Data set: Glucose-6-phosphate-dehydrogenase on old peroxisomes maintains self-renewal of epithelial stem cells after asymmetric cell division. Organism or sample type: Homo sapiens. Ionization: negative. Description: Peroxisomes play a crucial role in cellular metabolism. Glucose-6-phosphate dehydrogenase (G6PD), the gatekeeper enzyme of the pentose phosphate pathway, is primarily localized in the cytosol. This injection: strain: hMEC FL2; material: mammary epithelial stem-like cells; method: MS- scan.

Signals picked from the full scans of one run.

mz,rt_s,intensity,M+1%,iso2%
455.100,39,1.0e4,-,-
591.100,39,2.2e3,-,-
415.100,112,1.4e3,-,-
403.100,157,1.3e3,-,-
573.300,171,4.5e4,-,-
574.400,171,9.3e3,-,-
485.300,179,3.5e4,20,-
575.300,188,1.5e3,-,-
431.100,238,1.3e3,-,-
485.300,247,1.8e3,-,-
403.100,252,1.5e3,-,-
573.300,261,2.7e3,-,-
401.100,373,1.3e3,-,-
475.100,516,1.1e3,-,-
429.100,522,1.6e3,-,-
565.400,701,7.0e3,-,-
859.700,1023,4.7e3,-,-
561.300,1141,1.1e3,-,-
431.100,1161,9.7e2,-,-
403.100,1225,1.0e3,-,-
403.100,1309,8.7e2,-,-
419.100,1335,5.9e2,-,-
521.000,1371,1.2e3,-,-
401.100,1374,7.7e2,-,-
521.000,1452,1.4e3,-,-
400.900,1475,7.0e2,-,-
521.000,1503,1.5e3,-,-
537.000,1514,5.8e2,-,-
589.100,1525,4.6e2,-,-
443.000,1539,7.8e2,-,-
579.100,1542,5.6e2,-,-
520.900,1545,1.0e3,-,-
401.000,1545,4.8e2,-,-
521.000,1565,1.1e3,-,-
401.100,1626,8.3e2,-,-
429.100,1665,9.4e2,-,-
401.100,1716,1.7e3,-,-
403.100,1786,1.3e3,-,-
415.100,1853,1.2e3,-,-
403.100,1893,1.5e3,-,-
